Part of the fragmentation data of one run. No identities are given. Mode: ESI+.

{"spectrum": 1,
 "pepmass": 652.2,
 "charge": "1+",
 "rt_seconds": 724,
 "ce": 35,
 "mz_array": [253.0, 258.8, 270.9, 288.0, 288.8, 307.0, 324.4, 325.0, 342.9, 471.5, 472.1, 486.0, 486.8, 504.6, 634.1],
 "intensity_array": [52, 51, 138, 80, 646, 74, 302, 1000, 188, 48, 94, 75, 620, 146, 306]}

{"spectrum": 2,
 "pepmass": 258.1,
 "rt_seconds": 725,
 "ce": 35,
 "mz_array": [103.9],
 "intensity_array": [1000]}

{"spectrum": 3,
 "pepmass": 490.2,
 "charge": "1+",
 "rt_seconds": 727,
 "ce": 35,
 "mz_array": [147.9],
 "intensity_array": [1000]}

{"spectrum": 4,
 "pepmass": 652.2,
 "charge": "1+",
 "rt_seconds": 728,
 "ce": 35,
 "mz_array": [253.0, 271.0, 288.3, 288.9, 306.3, 307.0, 324.4, 325.0, 342.9, 450.7, 468.6, 471.8, 486.7, 504.1, 505.0, 634.1],
 "intensity_array": [43, 65, 94, 423, 43, 82, 171, 1000, 89, 52, 41, 54, 578, 54, 57, 219]}

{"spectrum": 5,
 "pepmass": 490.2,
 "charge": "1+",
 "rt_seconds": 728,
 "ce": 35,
 "mz_array": [148.0, 149.0],
 "intensity_array": [1000, 492]}

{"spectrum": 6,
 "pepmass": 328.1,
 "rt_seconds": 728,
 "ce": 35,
 "mz_array": [130.0, 147.9, 238.1, 292.1, 310.1],
 "intensity_array": [82, 1000, 57, 95, 103]}

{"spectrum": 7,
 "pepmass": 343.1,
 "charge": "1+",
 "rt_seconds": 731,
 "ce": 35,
 "mz_array": [163.0, 324.9],
 "intensity_array": [41, 1000]}

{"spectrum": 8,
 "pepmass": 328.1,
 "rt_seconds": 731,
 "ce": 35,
 "mz_array": [127.8, 129.8, 133.0, 148.0, 165.9, 181.1, 187.0, 202.4, 232.1, 257.3, 270.5, 274.1, 287.4, 292.1, 298.2, 309.4, 310.1],
 "intensity_array": [41, 157, 50, 1000, 137, 99, 81, 48, 43, 97, 67, 161, 72, 244, 63, 67, 266]}

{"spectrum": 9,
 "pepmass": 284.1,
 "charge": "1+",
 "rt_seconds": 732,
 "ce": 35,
 "mz_array": [121.9, 145.9, 163.9, 187.9, 200.0, 212.0, 230.0, 248.0, 266.0],
 "intensity_array": [589, 225, 211, 614, 45, 42, 123, 1000, 98]}

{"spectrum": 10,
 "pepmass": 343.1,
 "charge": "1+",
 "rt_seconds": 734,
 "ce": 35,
 "mz_array": [163.0, 288.8, 324.9],
 "intensity_array": [41, 41, 1000]}

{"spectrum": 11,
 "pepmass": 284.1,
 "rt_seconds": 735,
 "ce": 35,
 "mz_array": [121.8, 145.9, 163.9, 187.9, 200.0, 212.0, 230.0, 248.0, 265.9],
 "intensity_array": [595, 220, 185, 622, 43, 51, 135, 1000, 103]}

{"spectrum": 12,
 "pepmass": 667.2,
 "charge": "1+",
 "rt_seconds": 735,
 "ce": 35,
 "mz_array": [231.2, 302.7, 304.3, 307.1, 312.7, 320.9, 322.2, 323.1, 325.0, 339.4, 340.1, 344.9, 429.4, 469.2, 486.7, 534.1, 569.1, 570.7, 630.8, 648.8, 649.8],
 "intensity_array": [92, 47, 146, 115, 328, 667, 137, 80, 653, 432, 77, 53, 250, 107, 1000, 97, 100, 76, 192, 637, 99]}

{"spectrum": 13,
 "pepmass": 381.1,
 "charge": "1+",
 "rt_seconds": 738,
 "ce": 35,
 "mz_array": [144.7, 200.8, 214.5, 219.0, 289.9, 290.7, 296.5, 321.2, 363.2],
 "intensity_array": [165, 485, 90, 1000, 197, 86, 68, 84, 49]}

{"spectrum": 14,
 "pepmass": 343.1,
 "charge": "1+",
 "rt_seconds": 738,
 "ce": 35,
 "mz_array": [104.8, 144.2, 145.5, 163.1, 182.0, 186.7, 197.0, 201.0, 229.4, 243.5, 254.0, 283.0, 289.8, 294.9, 299.5, 324.6, 325.9, 327.0],
 "intensity_array": [169, 93, 145, 67, 82, 117, 49, 233, 148, 251, 151, 201, 605, 95, 44, 757, 1000, 491]}

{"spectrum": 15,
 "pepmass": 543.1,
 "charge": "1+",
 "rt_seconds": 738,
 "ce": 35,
 "mz_array": [363.1, 381.0],
 "intensity_array": [130, 1000]}

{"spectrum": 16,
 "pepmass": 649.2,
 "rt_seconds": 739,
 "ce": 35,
 "mz_array": [271.1, 288.8, 324.9, 486.8, 612.7],
 "intensity_array": [43, 123, 1000, 256, 61]}

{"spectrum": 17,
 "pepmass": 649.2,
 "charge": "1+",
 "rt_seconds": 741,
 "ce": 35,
 "mz_array": [271.2, 288.9, 325.0, 486.8],
 "intensity_array": [81, 168, 1000, 274]}

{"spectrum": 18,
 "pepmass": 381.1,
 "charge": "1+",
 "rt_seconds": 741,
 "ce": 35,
 "mz_array": [200.8, 218.9, 239.1, 261.0, 290.9, 363.2],
 "intensity_array": [120, 1000, 61, 54, 410, 189]}

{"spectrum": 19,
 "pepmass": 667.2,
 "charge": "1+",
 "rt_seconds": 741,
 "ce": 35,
 "mz_array": [223.0, 247.2, 253.1, 260.2, 270.9, 271.8, 288.8, 307.0, 324.9, 326.1, 486.6, 487.3, 505.1, 647.7, 648.8],
 "intensity_array": [128, 217, 95, 54, 248, 53, 286, 46, 1000, 479, 877, 306, 210, 105, 797]}

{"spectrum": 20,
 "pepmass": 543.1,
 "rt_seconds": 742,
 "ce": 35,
 "mz_array": [363.1, 381.1],
 "intensity_array": [90, 1000]}

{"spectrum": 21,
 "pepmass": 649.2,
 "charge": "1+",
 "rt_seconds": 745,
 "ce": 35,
 "mz_array": [211.1, 248.3, 254.1, 265.1, 271.3, 289.1, 290.0, 324.8, 325.8, 349.8, 411.3, 487.2, 496.6],
 "intensity_array": [570, 716, 131, 437, 292, 812, 470, 296, 1000, 231, 204, 320, 143]}

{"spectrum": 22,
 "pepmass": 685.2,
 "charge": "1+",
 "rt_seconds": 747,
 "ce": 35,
 "mz_array": [401.4, 430.2, 523.4, 604.4, 649.7],
 "intensity_array": [498, 215, 196, 1000, 160]}

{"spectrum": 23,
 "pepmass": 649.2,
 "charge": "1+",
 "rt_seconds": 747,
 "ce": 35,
 "mz_array": [324.8, 326.1, 384.2, 440.2, 452.2, 487.9, 525.2, 632.3],
 "intensity_array": [1000, 86, 217, 446, 186, 376, 151, 142]}

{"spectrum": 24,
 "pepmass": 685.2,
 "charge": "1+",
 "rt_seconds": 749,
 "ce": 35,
 "mz_array": [347.3],
 "intensity_array": [1000]}

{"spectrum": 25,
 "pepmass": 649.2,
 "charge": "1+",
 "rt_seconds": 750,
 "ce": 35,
 "mz_array": [326.0, 366.4, 368.4, 489.4],
 "intensity_array": [821, 353, 269, 1000]}

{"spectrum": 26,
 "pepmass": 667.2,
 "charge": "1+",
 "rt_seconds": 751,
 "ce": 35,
 "mz_array": [225.0, 412.3, 650.2],
 "intensity_array": [472, 328, 1000]}

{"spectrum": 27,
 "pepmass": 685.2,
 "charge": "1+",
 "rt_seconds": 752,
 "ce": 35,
 "mz_array": [378.7, 639.1],
 "intensity_array": [931, 1000]}

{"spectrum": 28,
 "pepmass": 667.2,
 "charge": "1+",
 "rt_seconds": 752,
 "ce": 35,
 "mz_array": [333.7, 650.5],
 "intensity_array": [1000, 260]}

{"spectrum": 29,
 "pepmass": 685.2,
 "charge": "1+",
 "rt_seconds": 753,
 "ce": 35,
 "mz_array": [363.1, 525.1, 605.1],
 "intensity_array": [166, 1000, 52]}

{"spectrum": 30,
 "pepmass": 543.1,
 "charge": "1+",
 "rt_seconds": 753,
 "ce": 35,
 "mz_array": [381.1],
 "intensity_array": [1000]}

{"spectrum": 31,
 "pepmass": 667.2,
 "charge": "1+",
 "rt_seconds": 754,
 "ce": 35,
 "mz_array": [237.2, 326.2, 363.6, 403.6, 506.5, 650.4],
 "intensity_array": [169, 725, 134, 660, 151, 1000]}

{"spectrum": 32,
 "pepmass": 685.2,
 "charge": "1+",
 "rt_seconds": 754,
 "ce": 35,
 "mz_array": [363.0, 434.4, 525.2],
 "intensity_array": [102, 121, 1000]}

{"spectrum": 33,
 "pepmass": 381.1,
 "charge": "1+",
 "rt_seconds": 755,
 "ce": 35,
 "mz_array": [200.8, 219.0, 290.9, 292.2, 327.3, 363.3],
 "intensity_array": [213, 1000, 287, 66, 40, 123]}

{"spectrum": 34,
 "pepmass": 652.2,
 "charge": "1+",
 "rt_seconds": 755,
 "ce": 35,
 "mz_array": [288.8, 310.3, 324.9, 340.6, 342.3, 420.7, 451.2, 472.1, 487.1, 489.9, 504.8, 634.3],
 "intensity_array": [99, 154, 1000, 100, 61, 46, 97, 87, 69, 727, 61, 124]}

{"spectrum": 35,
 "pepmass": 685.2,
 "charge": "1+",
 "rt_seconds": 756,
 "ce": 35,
 "mz_array": [353.2, 434.3, 525.2],
 "intensity_array": [46, 90, 1000]}

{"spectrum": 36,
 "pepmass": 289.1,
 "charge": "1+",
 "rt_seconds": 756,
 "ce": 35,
 "mz_array": [109.0, 110.8, 126.9, 144.9, 153.0, 161.2, 165.0, 169.0, 171.1, 180.9, 183.1, 189.0, 192.9, 194.9, 199.0, 207.1, 211.1, 222.9, 225.1, 229.0, 234.9, 241.1, 243.0, 253.0, 259.0, 261.1, 271.0],
 "intensity_array": [45, 49, 266, 183, 84, 47, 107, 61, 91, 60, 48, 101, 53, 50, 72, 45, 168, 90, 134, 67, 58, 88, 84, 708, 70, 44, 1000]}

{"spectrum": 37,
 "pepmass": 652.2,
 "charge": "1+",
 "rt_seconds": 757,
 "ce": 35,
 "mz_array": [288.5, 306.9, 309.6, 310.2, 324.8, 325.5, 342.9, 471.9, 486.7, 489.5, 490.1, 504.3],
 "intensity_array": [56, 42, 80, 96, 1000, 114, 253, 66, 64, 399, 464, 86]}

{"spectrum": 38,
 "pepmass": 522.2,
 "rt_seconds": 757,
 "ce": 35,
 "mz_array": [155.3, 162.9, 225.4, 252.7, 259.0, 270.4, 271.3, 296.7, 297.3, 298.5, 325.1, 342.6, 487.0, 503.1, 504.7],
 "intensity_array": [225, 710, 55, 117, 81, 1000, 574, 459, 107, 494, 790, 578, 483, 66, 263]}

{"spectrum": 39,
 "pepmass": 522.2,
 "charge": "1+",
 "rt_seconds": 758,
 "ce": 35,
 "mz_array": [162.9, 239.3, 268.0, 269.1, 270.3, 270.9, 271.6, 289.2, 294.5, 295.2, 296.5, 297.3, 298.4, 299.6, 324.9, 342.3, 343.1, 486.5, 505.2],
 "intensity_array": [119, 43, 260, 276, 571, 87, 333, 225, 61, 168, 801, 537, 702, 128, 1000, 176, 48, 539, 217]}

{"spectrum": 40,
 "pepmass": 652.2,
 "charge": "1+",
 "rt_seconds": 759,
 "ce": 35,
 "mz_array": [258.9, 288.8, 306.6, 310.1, 324.3, 324.9, 342.2, 342.9, 447.2, 471.6, 472.2, 486.8, 489.3, 490.1, 634.0],
 "intensity_array": [51, 135, 42, 175, 66, 1000, 43, 137, 62, 44, 80, 45, 354, 692, 125]}

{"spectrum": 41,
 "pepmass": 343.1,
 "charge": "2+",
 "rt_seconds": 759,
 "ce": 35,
 "mz_array": [128.2, 131.1, 144.8, 157.9, 163.0, 164.1, 175.1, 180.8, 181.9, 194.9, 214.2, 238.7, 245.3, 254.0, 259.5, 272.1, 289.6, 290.3, 298.1, 325.9],
 "intensity_array": [45, 51, 129, 70, 193, 164, 97, 156, 82, 45, 74, 75, 60, 51, 51, 43, 81, 53, 279, 1000]}

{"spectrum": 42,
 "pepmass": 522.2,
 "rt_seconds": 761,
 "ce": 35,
 "mz_array": [195.1, 270.3, 285.7, 296.3, 297.4, 298.6, 299.5, 324.9, 486.6, 504.3, 505.2],
 "intensity_array": [91, 440, 89, 95, 210, 1000, 69, 970, 187, 187, 359]}

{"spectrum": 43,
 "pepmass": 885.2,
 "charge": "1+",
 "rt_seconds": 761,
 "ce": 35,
 "mz_array": [543.2],
 "intensity_array": [1000]}

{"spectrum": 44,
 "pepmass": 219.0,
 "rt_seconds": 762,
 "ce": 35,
 "mz_array": [83.9, 89.9, 116.9, 128.0, 129.4, 130.0, 134.1, 146.9, 147.7, 156.0, 159.7, 162.9, 170.8, 173.1, 174.1, 174.9, 176.9, 183.0, 183.9, 191.1, 200.2, 201.3, 202.2],
 "intensity_array": [45, 225, 57, 45, 62, 239, 56, 217, 99, 204, 70, 62, 130, 887, 124, 110, 184, 67, 326, 1000, 111, 975, 351]}

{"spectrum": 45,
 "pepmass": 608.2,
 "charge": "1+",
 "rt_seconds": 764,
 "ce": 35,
 "mz_array": [266.0, 289.0, 324.9, 342.8, 446.0, 486.7, 589.9],
 "intensity_array": [75, 75, 841, 125, 1000, 60, 49]}

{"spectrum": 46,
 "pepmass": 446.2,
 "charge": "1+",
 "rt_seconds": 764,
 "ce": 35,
 "mz_array": [162.9, 248.1, 266.1, 284.1, 288.4, 325.0, 410.1, 428.1],
 "intensity_array": [73, 86, 81, 787, 48, 298, 49, 1000]}

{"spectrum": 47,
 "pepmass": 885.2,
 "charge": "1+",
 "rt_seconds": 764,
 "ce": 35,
 "mz_array": [543.0, 547.6, 615.4],
 "intensity_array": [1000, 627, 558]}

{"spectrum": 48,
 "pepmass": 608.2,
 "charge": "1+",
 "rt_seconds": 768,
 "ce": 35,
 "mz_array": [266.1, 288.9, 306.9, 324.3, 324.9, 342.7, 446.1, 486.7],
 "intensity_array": [69, 92, 46, 95, 872, 225, 1000, 51]}

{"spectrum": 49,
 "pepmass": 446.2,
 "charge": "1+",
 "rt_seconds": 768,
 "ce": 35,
 "mz_array": [162.9, 266.0, 283.9, 288.9, 324.8, 428.1],
 "intensity_array": [70, 167, 467, 68, 277, 1000]}

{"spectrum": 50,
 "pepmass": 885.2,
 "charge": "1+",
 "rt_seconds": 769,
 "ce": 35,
 "mz_array": [542.9, 603.0, 712.8, 728.3, 867.0],
 "intensity_array": [227, 160, 1000, 402, 482]}

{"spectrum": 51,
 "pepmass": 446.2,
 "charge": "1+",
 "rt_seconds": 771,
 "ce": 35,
 "mz_array": [126.9, 144.9, 163.0, 258.7, 265.3, 266.0, 283.3, 284.0, 289.0, 306.9, 324.3, 325.0, 342.8, 428.0],
 "intensity_array": [68, 111, 84, 78, 69, 537, 147, 1000, 272, 65, 129, 494, 86, 618]}

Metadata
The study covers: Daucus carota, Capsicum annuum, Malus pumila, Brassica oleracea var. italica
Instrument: LTQ-FT (Thermo Fisher Scientific)
Sample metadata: organism: Daucus carota; isolate: KDRI2022_SE62_KP004; tissue: root
Title: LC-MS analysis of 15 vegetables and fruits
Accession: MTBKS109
